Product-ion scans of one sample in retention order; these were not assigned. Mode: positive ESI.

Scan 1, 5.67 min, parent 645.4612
Mass,Height
98.9838,1000
365.1326,176
177.0916,74
207.1018,44
116.9933,40

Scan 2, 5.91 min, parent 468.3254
Mass,Height
465.2898,1000
465.7951,394
466.2903,238
133.0904,123
333.1934,101
289.1668,86
283.1862,72
451.3648,62
419.2368,61
375.2039,60
377.2217,58
290.1730,54
463.2443,52
177.1130,49
107.0868,48
251.0688,48
102.0685,48
466.7711,48
121.0953,47
207.0558,45
369.3186,44
371.2276,41

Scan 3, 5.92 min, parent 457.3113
Mass,Height
333.1929,1000
377.2182,594
289.1610,570
455.3445,491
133.0886,459
354.3330,430
399.2677,318
441.3263,318
264.2739,313
303.2351,279
419.2154,279
135.1105,257
443.3398,255
413.3320,244
95.0835,225
334.1868,223
375.2026,223
385.2621,223
147.1192,215
296.2141,210
439.3389,202
421.2545,191
102.0696,186
409.3448,183
454.3246,183
119.0880,180
255.2090,180
177.1020,178
453.3113,162
132.1013,156

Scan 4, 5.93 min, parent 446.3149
Mass,Height
443.3330,1000
444.3374,347
443.7772,116
393.3461,45

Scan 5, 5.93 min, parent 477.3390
Mass,Height
443.3530,1000
425.3405,332
474.3509,208
475.3163,184
444.3535,132
401.3434,129
301.2920,121
473.3455,99
461.3642,92
397.3468,78
475.8080,71
383.3355,66
343.2971,65
426.3424,59
285.1925,56
407.3300,50
403.3260,42
247.1418,41

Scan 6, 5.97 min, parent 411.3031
Mass,Height
393.3494,1000
394.3325,707
133.0963,670
157.1001,628
145.1001,563
135.1198,521
253.1929,493
109.1029,465
211.1522,442
161.1064,419
121.0636,409
147.1135,409
123.1149,395
138.0922,367
309.2849,339
119.0868,330
197.1266,316
159.1180,298
107.0532,293
111.1106,293
399.2679,279
351.2969,261
149.1208,256
213.1607,256
333.1902,247
183.1204,233
187.1642,219
191.1711,214
105.0717,209
283.2458,209
255.2187,205
325.2929,205
392.3351,205
289.2947,200
369.3586,200
409.2941,200

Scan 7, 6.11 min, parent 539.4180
Mass,Height
282.2800,1000
133.0863,269
283.2847,243
299.3062,224
289.6897,204
289.1807,156
281.3094,148
283.1757,126
537.3441,116
284.2775,111
536.3484,104
177.1079,95
230.1575,92
271.1505,92
89.0676,83
251.0704,82
221.1265,70
433.2926,70
535.3610,70
225.0550,68
256.2686,68
117.1010,66
253.1434,63
372.1933,63
196.0839,61
207.0934,61
435.3580,58
369.1794,56
287.2661,54
163.0188,53
333.1871,53
205.1034,51
97.1054,49
102.0683,49
277.0928,48
310.3192,48

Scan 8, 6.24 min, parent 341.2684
Mass,Height
341.2666,1000
282.2826,62
285.0002,59
107.0728,39
267.0126,36
327.0382,32
160.1079,32
186.1250,26
283.2694,26
95.0896,25
297.2193,23
283.0410,22
119.0859,21
244.1588,21
139.0560,20
259.2085,17
248.9990,16
268.9803,16
146.1109,16
286.0060,14

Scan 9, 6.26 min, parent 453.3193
Mass,Height
450.2863,1000
450.7862,515
451.3108,411
133.0879,250
102.0669,187
333.1852,108
111.0775,75
428.2714,74
89.0579,71
97.1064,65
451.7856,59
445.2272,58
239.1605,57
409.3286,56
438.3367,51
177.1024,50
240.1049,50
334.2009,48
375.2052,47
207.0843,45
143.0636,41
380.3050,41
337.1690,40
437.3010,40

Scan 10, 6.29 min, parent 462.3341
Mass,Height
445.3665,1000
427.3535,610
385.3481,253
343.3338,250
446.3720,221
287.2057,218
341.3199,196
305.2118,178
459.3536,166
107.0837,148
428.3600,139
161.1322,138
133.0999,132
95.0827,121
247.2442,121
403.3246,114
261.2572,114
159.1162,113
147.1165,111
123.1158,106
386.3465,104
205.1188,102
145.1021,101
173.1289,99
109.1006,95
199.1458,95
273.1840,94
121.1002,92
191.1089,91
263.1690,86
155.0710,83
189.1535,83
135.1195,82
227.1812,82
367.3318,81
342.3315,76

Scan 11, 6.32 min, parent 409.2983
Mass,Height
406.2591,1000
406.7596,652
407.2610,284
395.3690,166
384.2514,162
277.1008,122
207.0522,120
133.0821,114
251.0848,102
384.7638,97
196.0802,80
407.7550,77
102.0700,74
183.0729,70
159.1208,68
189.0478,66
233.0711,63
249.1264,61
142.1570,57
255.2089,57
135.1182,55
274.1759,52
161.0671,50
241.1980,47
319.2353,44
181.0361,43
295.0990,43

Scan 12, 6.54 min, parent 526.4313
Mass,Height
523.3366,1000
523.8391,565
133.0861,521
377.2157,322
333.1900,283
524.3362,283
327.2035,270
283.1701,186
277.1083,153
235.2536,132
421.2358,130
524.8423,130
457.3023,128
321.2774,125
225.0683,107
239.1519,107
218.1132,105
230.1428,96
328.1939,92
102.0620,88
207.0569,86
284.1523,82
300.0706,82
128.1479,79
134.0882,79
289.1639,79
419.2384,79
349.2750,77
409.1954,77

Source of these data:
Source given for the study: Actinomyces
Mass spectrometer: micrOTOF-Q II
Treatment: co-culture of two strains
Dataset: Marine Actinos including LomC and Lym standards
Repository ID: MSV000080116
